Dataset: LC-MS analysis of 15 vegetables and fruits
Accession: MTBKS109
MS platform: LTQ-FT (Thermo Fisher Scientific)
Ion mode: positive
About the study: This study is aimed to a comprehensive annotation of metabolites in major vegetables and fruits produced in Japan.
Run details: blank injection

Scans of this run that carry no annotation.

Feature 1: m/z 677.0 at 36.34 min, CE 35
peak 353.4 380 | peak 396.2 362 | peak 513.6 699 | peak 529.6 284 | peak 540.8 621
peak 557.1 999 | peak 614.4 524 | peak 631.6 305 | peak 634.9 500 | peak 636.1 414
peak 640.4 364 | peak 658.5 934

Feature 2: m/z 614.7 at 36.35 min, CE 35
peak 175.1 75 | peak 243.1 126 | peak 307.3 999 | peak 308.3 191 | peak 320.5 90
peak 323.5 70 | peak 325.0 91 | peak 348.7 155 | peak 349.4 170 | peak 371.2 265
peak 410.9 213 | peak 457.7 65 | peak 479.4 75 | peak 491.4 185 | peak 533.4 263
peak 567.8 75 | peak 569.3 59 | peak 576.8 54 | peak 592.6 150 | peak 595.9 120
peak 597.3 333

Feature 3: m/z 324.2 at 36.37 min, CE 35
peak 212.1 32 | peak 268.1 999

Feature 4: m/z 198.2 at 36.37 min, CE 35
peak 66.9 152 | peak 68.9 512 | peak 71.8 244 | peak 79.0 218 | peak 80.9 423
peak 83.0 771 | peak 85.9 233 | peak 92.9 385 | peak 94.9 396 | peak 96.8 999
peak 99.9 423 | peak 106.9 602 | peak 108.9 118 | peak 110.9 253 | peak 113.9 214
peak 121.0 423 | peak 125.0 169 | peak 128.0 245 | peak 135.0 184 | peak 156.1 179
peak 163.1 175 | peak 180.0 218

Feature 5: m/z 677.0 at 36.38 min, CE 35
peak 251.9 479 | peak 324.5 332 | peak 330.2 287 | peak 394.7 478 | peak 483.2 996
peak 608.7 335 | peak 621.5 245 | peak 629.7 371 | peak 631.0 494 | peak 636.1 270
peak 640.6 224 | peak 641.6 263 | peak 658.9 999

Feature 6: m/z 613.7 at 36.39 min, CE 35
peak 191.9 74 | peak 267.1 51 | peak 286.4 45 | peak 307.2 999 | peak 308.2 127
peak 309.2 83 | peak 319.1 104 | peak 323.1 81 | peak 327.2 48 | peak 350.5 150
peak 398.2 51 | peak 455.9 110 | peak 486.4 287 | peak 510.9 153 | peak 513.7 77
peak 516.2 192 | peak 571.0 145 | peak 572.9 38 | peak 573.6 65 | peak 587.3 160
peak 596.8 603 | peak 597.6 84

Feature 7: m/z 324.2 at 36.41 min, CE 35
peak 212.1 38 | peak 268.1 999 | peak 278.9 12

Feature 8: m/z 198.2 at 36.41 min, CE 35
peak 66.8 159 | peak 68.8 401 | peak 70.9 138 | peak 71.9 169 | peak 78.9 156
peak 80.9 380 | peak 82.8 999 | peak 85.8 246 | peak 93.0 356 | peak 94.9 453
peak 96.8 893 | peak 99.9 445 | peak 106.9 477 | peak 109.0 96 | peak 111.0 383
peak 113.9 300 | peak 121.0 426 | peak 125.0 159 | peak 128.0 216 | peak 156.1 121
peak 163.0 165 | peak 180.1 238

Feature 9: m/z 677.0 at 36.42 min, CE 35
peak 307.2 702 | peak 369.5 209 | peak 408.9 633 | peak 410.4 307 | peak 469.3 879
peak 488.2 439 | peak 512.5 999 | peak 551.1 460 | peak 557.3 677 | peak 582.0 470
peak 591.2 112 | peak 623.0 508 | peak 632.1 502 | peak 648.5 242 | peak 658.7 874

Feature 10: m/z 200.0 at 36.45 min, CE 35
peak 67.9 10 | peak 69.9 13 | peak 80.7 12 | peak 82.9 20 | peak 84.0 16
peak 94.9 17 | peak 95.9 16 | peak 97.0 16 | peak 106.9 21 | peak 108.1 10
peak 110.9 14 | peak 111.9 15 | peak 121.7 11 | peak 126.1 17 | peak 157.1 14
peak 158.8 999 | peak 163.9 30 | peak 176.8 17 | peak 182.0 67

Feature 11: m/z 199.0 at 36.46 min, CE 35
peak 66.8 189 | peak 68.9 533 | peak 78.9 244 | peak 80.9 406 | peak 82.9 726
peak 83.9 186 | peak 85.9 230 | peak 92.9 410 | peak 95.0 293 | peak 97.0 689
peak 97.9 184 | peak 99.9 313 | peak 107.0 400 | peak 110.8 778 | peak 114.0 306
peak 121.0 384 | peak 125.0 161 | peak 129.0 162 | peak 135.0 160 | peak 157.9 999
peak 180.3 255 | peak 181.1 379

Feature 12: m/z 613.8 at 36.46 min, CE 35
peak 177.2 88 | peak 221.2 48 | peak 265.3 97 | peak 281.3 205 | peak 305.4 80
peak 307.3 999 | peak 308.4 476 | peak 318.5 80 | peak 333.1 72 | peak 348.9 68
peak 415.5 52 | peak 455.1 249 | peak 513.5 138 | peak 514.9 52 | peak 520.2 158
peak 543.5 80 | peak 569.0 62 | peak 580.2 147 | peak 586.6 462 | peak 591.7 100
peak 594.8 160 | peak 595.6 248

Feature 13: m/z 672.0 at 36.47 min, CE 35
peak 419.0 164 | peak 429.2 216 | peak 455.0 143 | peak 455.7 112 | peak 513.2 287
peak 531.3 353 | peak 576.3 189 | peak 625.6 999 | peak 626.5 165 | peak 636.6 508
peak 640.4 389 | peak 641.8 259 | peak 649.2 436 | peak 654.2 144 | peak 657.3 387

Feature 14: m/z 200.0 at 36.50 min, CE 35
peak 83.0 16 | peak 83.8 11 | peak 97.0 27 | peak 98.1 15 | peak 108.1 11
peak 112.1 17 | peak 158.3 53 | peak 158.9 999 | peak 180.9 11 | peak 182.1 57

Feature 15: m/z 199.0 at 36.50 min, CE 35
peak 66.9 213 | peak 68.9 486 | peak 78.9 289 | peak 80.9 345 | peak 82.8 582
peak 84.0 200 | peak 85.9 251 | peak 92.9 586 | peak 94.9 489 | peak 96.9 975
peak 97.9 263 | peak 99.9 356 | peak 106.9 574 | peak 109.1 248 | peak 110.9 878
peak 114.0 247 | peak 121.0 390 | peak 125.0 226 | peak 128.0 218 | peak 157.8 999
peak 163.1 203 | peak 180.9 374

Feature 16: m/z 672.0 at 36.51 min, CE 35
peak 307.1 331 | peak 308.5 163 | peak 411.2 414 | peak 436.5 164 | peak 454.0 230
peak 454.8 831 | peak 513.0 313 | peak 531.3 214 | peak 567.4 999 | peak 589.7 214
peak 592.7 763 | peak 609.0 345 | peak 610.0 862 | peak 612.4 497 | peak 618.0 380
peak 627.9 478 | peak 651.5 262 | peak 653.3 384

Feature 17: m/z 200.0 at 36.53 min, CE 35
peak 81.9 19 | peak 83.9 12 | peak 93.9 13 | peak 96.0 13 | peak 101.0 11
peak 107.1 16 | peak 108.0 12 | peak 158.0 23 | peak 158.9 999 | peak 181.9 43

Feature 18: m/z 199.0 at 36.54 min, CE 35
peak 68.8 497 | peak 71.8 298 | peak 80.9 585 | peak 82.9 999 | peak 85.9 184
peak 92.9 361 | peak 95.0 408 | peak 95.9 249 | peak 97.0 963 | peak 98.0 206
peak 99.9 388 | peak 107.0 553 | peak 108.9 259 | peak 110.9 666 | peak 114.0 330
peak 120.9 643 | peak 123.0 190 | peak 125.1 288 | peak 158.0 915 | peak 163.1 292
peak 170.9 237 | peak 181.0 580

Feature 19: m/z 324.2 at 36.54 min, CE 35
peak 212.0 12 | peak 213.2 40 | peak 267.3 23 | peak 268.1 247 | peak 269.1 999
peak 283.7 13 | peak 297.1 13 | peak 307.1 53 | peak 308.3 25

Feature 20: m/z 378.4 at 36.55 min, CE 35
peak 142.0 16 | peak 175.0 26 | peak 193.1 16 | peak 198.5 22 | peak 219.0 11
peak 238.2 21 | peak 256.9 32 | peak 268.1 15 | peak 273.0 16 | peak 278.0 22
peak 282.3 22 | peak 289.0 21 | peak 297.2 41 | peak 309.5 13 | peak 316.2 10
peak 333.1 999 | peak 335.0 11 | peak 337.1 70 | peak 338.1 18 | peak 360.1 20
peak 361.1 139 | peak 369.3 14

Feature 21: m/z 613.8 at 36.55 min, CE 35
peak 305.0 164 | peak 306.4 219 | peak 307.3 999 | peak 317.0 122 | peak 320.7 102
peak 349.4 314 | peak 371.1 115 | peak 396.9 301 | peak 411.4 95 | peak 415.1 573
peak 437.2 267 | peak 455.2 189 | peak 510.0 102 | peak 567.0 109 | peak 567.7 209
peak 575.2 191 | peak 585.5 294 | peak 595.3 767 | peak 596.5 246 | peak 603.0 370
peak 604.0 197 | peak 613.6 461

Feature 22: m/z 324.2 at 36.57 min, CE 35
peak 212.2 17 | peak 213.2 30 | peak 268.2 348 | peak 269.1 999 | peak 279.0 15
peak 284.0 14 | peak 288.9 13 | peak 307.0 43 | peak 308.2 17

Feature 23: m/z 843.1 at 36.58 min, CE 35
peak 586.7 410 | peak 632.6 306 | peak 674.5 265 | peak 807.0 203 | peak 824.8 999
peak 833.8 306

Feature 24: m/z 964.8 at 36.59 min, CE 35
peak 926.8 272 | peak 947.5 999 | peak 964.9 137

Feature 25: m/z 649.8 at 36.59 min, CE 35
peak 277.5 67 | peak 309.4 130 | peak 320.9 161 | peak 322.9 676 | peak 323.6 74
peak 383.4 97 | peak 436.4 196 | peak 476.4 182 | peak 539.7 83 | peak 545.7 279
peak 559.2 105 | peak 574.6 132 | peak 595.0 210 | peak 603.9 189 | peak 613.5 120
peak 632.2 84 | peak 639.5 715 | peak 640.2 999 | peak 649.5 712

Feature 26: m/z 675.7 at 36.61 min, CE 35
peak 263.7 691 | peak 415.4 719 | peak 511.2 477 | peak 630.3 590 | peak 635.6 441
peak 638.6 518 | peak 658.1 999 | peak 659.8 537

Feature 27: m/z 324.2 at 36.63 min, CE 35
peak 212.2 21 | peak 213.1 17 | peak 268.2 235 | peak 269.1 999 | peak 280.1 11
peak 283.8 11 | peak 299.3 10 | peak 307.1 35 | peak 308.4 21

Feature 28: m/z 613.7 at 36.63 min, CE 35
peak 221.0 97 | peak 236.9 111 | peak 264.7 139 | peak 279.1 97 | peak 305.2 534
peak 306.4 209 | peak 307.5 999 | peak 308.5 105 | peak 349.7 125 | peak 390.2 161
peak 391.2 111 | peak 411.5 125 | peak 420.0 145 | peak 454.8 138 | peak 473.1 289
peak 498.7 222 | peak 549.4 258 | peak 568.2 118 | peak 570.6 389 | peak 596.1 305
peak 602.9 243 | peak 613.7 152

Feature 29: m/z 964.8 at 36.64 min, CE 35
peak 946.3 999 | peak 949.8 495

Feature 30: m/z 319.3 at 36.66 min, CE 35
peak 117.0 256 | peak 120.9 97 | peak 133.1 105 | peak 140.9 152 | peak 151.0 90
peak 169.2 59 | peak 177.2 61 | peak 179.0 999 | peak 198.7 112 | peak 213.1 63
peak 227.2 56 | peak 242.8 60 | peak 256.9 86 | peak 273.1 108 | peak 274.0 82
peak 276.9 83 | peak 277.7 352 | peak 278.7 100 | peak 301.1 512 | peak 302.1 52
peak 310.0 46 | peak 312.8 107

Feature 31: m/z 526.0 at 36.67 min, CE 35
peak 235.2 217 | peak 259.1 210 | peak 265.2 141 | peak 271.2 343 | peak 293.0 303
peak 309.2 188 | peak 323.2 241 | peak 327.0 676 | peak 328.6 100 | peak 341.1 178
peak 351.0 209 | peak 367.3 999 | peak 368.3 227 | peak 409.4 208 | peak 427.0 107
peak 445.7 130 | peak 479.7 107 | peak 480.5 242 | peak 481.8 316 | peak 508.2 737
peak 509.3 986 | peak 521.0 156

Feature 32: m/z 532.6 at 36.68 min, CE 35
peak 275.1 81 | peak 282.4 999 | peak 283.3 135 | peak 307.1 66 | peak 307.8 70
peak 308.4 69 | peak 342.3 39 | peak 380.8 97 | peak 389.2 112 | peak 420.1 115
peak 433.4 81 | peak 451.1 254 | peak 470.5 50 | peak 471.1 85 | peak 472.4 146
peak 490.8 347 | peak 496.4 341 | peak 514.0 110 | peak 515.0 370 | peak 523.2 50
peak 528.6 145 | peak 532.7 257

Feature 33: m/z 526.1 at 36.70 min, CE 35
peak 175.9 293 | peak 176.9 519 | peak 220.9 329 | peak 223.1 341 | peak 272.8 293
peak 283.3 535 | peak 296.5 397 | peak 308.7 491 | peak 327.3 982 | peak 367.0 999
peak 371.4 333 | peak 385.3 293 | peak 402.9 322 | peak 454.4 286 | peak 465.5 274
peak 471.1 266 | peak 499.1 275 | peak 507.7 940 | peak 508.6 761 | peak 509.2 678
peak 517.9 334 | peak 525.7 500

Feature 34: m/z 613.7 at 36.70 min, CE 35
peak 176.7 193 | peak 273.0 136 | peak 284.2 186 | peak 307.7 956 | peak 308.7 999
peak 349.3 820 | peak 358.3 146 | peak 415.4 978 | peak 455.1 933 | peak 473.2 387
peak 535.7 222 | peak 567.3 298 | peak 571.5 255 | peak 572.7 417 | peak 575.0 342
peak 577.0 471 | peak 581.9 373 | peak 587.0 174 | peak 593.0 217 | peak 595.2 181
peak 604.7 319 | peak 611.9 136

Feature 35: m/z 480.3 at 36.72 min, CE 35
peak 139.2 317 | peak 149.2 344 | peak 189.3 291 | peak 190.9 453 | peak 219.2 358
peak 228.0 479 | peak 257.0 865 | peak 283.5 453 | peak 314.6 291 | peak 344.3 530
peak 400.7 309 | peak 406.3 738 | peak 407.3 409 | peak 416.9 304 | peak 434.1 971
peak 435.3 999 | peak 436.5 492 | peak 438.9 466 | peak 461.3 331 | peak 462.5 949
peak 463.4 364 | peak 465.6 410

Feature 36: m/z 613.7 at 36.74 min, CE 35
peak 223.1 474 | peak 265.1 282 | peak 267.2 190 | peak 305.2 545 | peak 307.0 510
peak 308.4 632 | peak 309.3 239 | peak 331.3 469 | peak 349.3 371 | peak 350.2 273
peak 359.1 284 | peak 393.1 404 | peak 415.2 999 | peak 480.2 491 | peak 490.1 272
peak 528.2 409 | peak 567.5 726 | peak 571.3 143 | peak 575.1 392 | peak 596.1 503
peak 597.0 118 | peak 600.2 708

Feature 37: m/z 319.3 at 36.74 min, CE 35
peak 116.9 112 | peak 121.0 100 | peak 139.0 40 | peak 140.9 48 | peak 151.0 44
peak 179.1 999 | peak 182.0 34 | peak 191.1 39 | peak 198.8 142 | peak 237.0 48
peak 256.9 127 | peak 262.1 36 | peak 269.3 39 | peak 273.2 122 | peak 275.2 47
peak 277.9 126 | peak 283.2 42 | peak 291.0 74 | peak 295.6 97 | peak 301.2 316
peak 310.4 63 | peak 313.8 47

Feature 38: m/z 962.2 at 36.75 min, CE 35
peak 926.1 999 | peak 962.4 889

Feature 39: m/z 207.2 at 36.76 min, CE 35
peak 62.8 15 | peak 88.8 252 | peak 95.3 12 | peak 100.8 11 | peak 104.9 24
peak 106.9 23 | peak 117.0 17 | peak 119.0 25 | peak 133.0 533 | peak 144.9 428
peak 149.0 16 | peak 151.0 999 | peak 163.0 12 | peak 164.9 19 | peak 166.0 44
peak 175.2 12 | peak 179.0 35 | peak 189.1 162 | peak 191.0 15

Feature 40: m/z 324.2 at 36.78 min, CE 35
peak 212.1 40 | peak 268.1 999

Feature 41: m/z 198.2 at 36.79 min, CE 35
peak 66.9 202 | peak 68.9 442 | peak 71.9 223 | peak 78.9 339 | peak 80.9 446
peak 82.9 878 | peak 85.9 145 | peak 92.9 444 | peak 94.9 514 | peak 96.9 999
peak 99.8 394 | peak 106.9 476 | peak 108.9 151 | peak 110.1 175 | peak 110.9 382
peak 113.9 260 | peak 121.0 590 | peak 124.1 163 | peak 124.9 194 | peak 128.0 236
peak 135.0 141 | peak 163.1 158

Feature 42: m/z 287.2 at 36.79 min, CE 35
peak 109.0 97 | peak 122.9 70 | peak 135.0 100 | peak 139.2 86 | peak 149.1 205
peak 175.1 127 | peak 177.3 73 | peak 187.0 172 | peak 199.0 180 | peak 210.9 68
peak 213.2 70 | peak 223.0 68 | peak 225.0 246 | peak 227.1 131 | peak 228.9 90
peak 231.1 113 | peak 242.4 143 | peak 245.2 71 | peak 246.0 406 | peak 259.2 70
peak 268.5 86 | peak 269.2 999

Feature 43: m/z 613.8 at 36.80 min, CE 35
peak 305.6 456 | peak 307.1 131 | peak 333.6 268 | peak 352.0 999 | peak 367.1 302
peak 437.0 143 | peak 455.2 314 | peak 484.0 147 | peak 509.3 208 | peak 525.8 244
peak 529.8 174 | peak 551.9 517 | peak 566.7 148 | peak 567.6 328 | peak 571.0 240
peak 578.1 196 | peak 584.0 235 | peak 585.5 409 | peak 593.8 234 | peak 595.7 372
peak 603.7 161 | peak 613.6 160

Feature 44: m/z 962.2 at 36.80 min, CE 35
peak 593.8 639 | peak 696.5 654 | peak 761.3 999 | peak 832.8 878 | peak 901.8 775
peak 944.3 375 | peak 960.5 572

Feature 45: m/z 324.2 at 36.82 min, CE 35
peak 212.1 34 | peak 268.1 999

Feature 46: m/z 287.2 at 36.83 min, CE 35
peak 111.0 66 | peak 142.8 79 | peak 149.0 133 | peak 151.3 42 | peak 161.0 64
peak 163.1 104 | peak 173.8 65 | peak 177.1 61 | peak 184.9 56 | peak 186.9 107
peak 199.1 200 | peak 203.1 59 | peak 213.2 114 | peak 217.2 82 | peak 225.1 117
peak 230.9 145 | peak 243.3 87 | peak 245.4 207 | peak 246.0 180 | peak 259.1 225
peak 269.2 999 | peak 270.2 94

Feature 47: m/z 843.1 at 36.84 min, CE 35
peak 410.4 284 | peak 531.5 325 | peak 653.2 999 | peak 743.2 549 | peak 806.6 243
peak 824.6 446

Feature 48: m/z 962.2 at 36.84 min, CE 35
peak 467.9 480 | peak 836.8 448 | peak 907.7 307 | peak 918.4 999 | peak 946.7 377
peak 961.8 654

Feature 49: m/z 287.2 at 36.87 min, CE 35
peak 109.0 113 | peak 149.1 93 | peak 159.0 77 | peak 163.1 143 | peak 170.9 68
peak 171.9 91 | peak 174.9 108 | peak 177.0 79 | peak 186.8 115 | peak 199.0 405
peak 202.9 74 | peak 205.2 186 | peak 213.3 133 | peak 229.3 64 | peak 231.0 60
peak 241.0 62 | peak 242.1 65 | peak 244.5 83 | peak 246.0 335 | peak 259.1 295
peak 267.2 71 | peak 269.2 999

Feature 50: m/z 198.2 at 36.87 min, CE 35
peak 66.8 143 | peak 68.9 407 | peak 71.9 165 | peak 78.9 196 | peak 80.9 536
peak 82.9 953 | peak 84.9 119 | peak 85.9 137 | peak 93.0 388 | peak 94.9 430
peak 96.8 999 | peak 99.9 317 | peak 106.9 548 | peak 111.0 277 | peak 114.0 348
peak 120.9 604 | peak 125.0 195 | peak 128.0 286 | peak 135.0 233 | peak 156.0 112
peak 163.1 122 | peak 180.0 231

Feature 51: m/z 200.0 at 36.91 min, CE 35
peak 81.1 10 | peak 82.9 20 | peak 94.8 11 | peak 98.0 16 | peak 111.9 13
peak 129.0 13 | peak 142.1 10 | peak 158.8 999 | peak 176.9 14 | peak 181.9 31

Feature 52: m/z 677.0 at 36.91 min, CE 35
peak 234.1 156 | peak 354.4 196 | peak 404.3 444 | peak 415.4 156 | peak 509.5 212
peak 581.2 602 | peak 589.3 340 | peak 632.0 156 | peak 634.8 498 | peak 640.5 209
peak 658.8 393 | peak 662.8 458 | peak 677.0 999

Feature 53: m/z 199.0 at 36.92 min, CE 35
peak 68.9 238 | peak 71.0 182 | peak 71.9 209 | peak 78.9 171 | peak 80.8 315
peak 82.9 561 | peak 83.9 137 | peak 85.9 165 | peak 92.9 246 | peak 94.1 123
peak 95.0 359 | peak 96.0 124 | peak 96.9 788 | peak 99.9 282 | peak 107.0 486
peak 111.0 500 | peak 113.9 416 | peak 121.0 255 | peak 128.0 256 | peak 157.9 999
peak 171.0 247 | peak 180.8 651

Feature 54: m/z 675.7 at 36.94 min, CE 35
peak 510.5 767 | peak 568.1 249 | peak 596.6 999 | peak 629.6 256 | peak 632.8 460
peak 634.3 482 | peak 637.7 675 | peak 639.7 495

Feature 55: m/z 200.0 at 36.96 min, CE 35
peak 82.9 22 | peak 86.0 11 | peak 94.9 14 | peak 95.8 14 | peak 97.9 31
peak 100.1 11 | peak 107.1 13 | peak 110.8 11 | peak 122.0 16 | peak 158.9 999
peak 182.0 65

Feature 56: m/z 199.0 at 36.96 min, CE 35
peak 68.9 287 | peak 80.9 423 | peak 81.9 140 | peak 82.9 660 | peak 83.9 145
peak 85.9 184 | peak 92.9 303 | peak 95.0 391 | peak 95.9 144 | peak 96.9 713
peak 98.0 165 | peak 100.0 391 | peak 106.9 278 | peak 110.8 636 | peak 114.0 227
peak 121.0 335 | peak 122.1 136 | peak 128.0 227 | peak 139.1 194 | peak 157.9 999
peak 163.1 154 | peak 181.1 300

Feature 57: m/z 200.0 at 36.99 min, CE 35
peak 82.9 18 | peak 84.0 30 | peak 97.0 13 | peak 97.8 10 | peak 111.0 21
peak 111.9 11 | peak 126.0 11 | peak 157.2 24 | peak 158.9 999 | peak 176.8 16
peak 181.3 29 | peak 182.0 64

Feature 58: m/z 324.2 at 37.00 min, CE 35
peak 185.1 11 | peak 212.1 21 | peak 213.0 22 | peak 265.2 15 | peak 266.5 14
peak 268.1 357 | peak 269.1 999 | peak 280.0 11 | peak 282.7 18 | peak 283.8 24
peak 307.2 46 | peak 308.2 15

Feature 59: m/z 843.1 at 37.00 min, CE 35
peak 576.0 145 | peak 753.5 573 | peak 761.5 676 | peak 824.7 999

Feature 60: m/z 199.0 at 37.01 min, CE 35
peak 68.9 330 | peak 70.8 124 | peak 71.9 172 | peak 80.9 324 | peak 82.1 149
peak 82.9 549 | peak 83.9 174 | peak 92.9 271 | peak 94.9 367 | peak 96.2 130
peak 96.9 716 | peak 99.9 127 | peak 100.9 125 | peak 107.0 265 | peak 111.0 735
peak 113.9 199 | peak 120.9 261 | peak 128.0 183 | peak 157.2 166 | peak 158.0 999
peak 163.0 211 | peak 181.0 391

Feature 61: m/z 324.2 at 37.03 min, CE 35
peak 212.1 21 | peak 213.1 18 | peak 265.9 11 | peak 267.1 12 | peak 268.2 458
peak 269.1 999 | peak 270.2 14 | peak 279.8 10 | peak 283.9 33 | peak 307.1 27
peak 308.4 28 | peak 324.6 14

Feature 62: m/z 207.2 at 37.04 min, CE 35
peak 88.9 194 | peak 100.9 21 | peak 105.0 12 | peak 106.9 21 | peak 119.0 20
peak 123.0 29 | peak 133.0 527 | peak 145.0 373 | peak 151.0 999 | peak 160.8 25
peak 164.9 26 | peak 165.9 79 | peak 179.0 29 | peak 189.0 131 | peak 190.0 12
peak 198.1 12

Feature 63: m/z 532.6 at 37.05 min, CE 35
peak 189.1 82 | peak 217.9 96 | peak 280.5 36 | peak 282.4 999 | peak 283.3 330
peak 309.4 88 | peak 392.2 68 | peak 393.4 32 | peak 416.0 96 | peak 420.2 82
peak 486.3 290 | peak 487.1 121 | peak 488.6 79 | peak 494.8 118 | peak 495.8 142
peak 496.8 204 | peak 504.3 64 | peak 512.7 82 | peak 514.2 709 | peak 515.0 563
peak 515.9 44 | peak 532.8 339
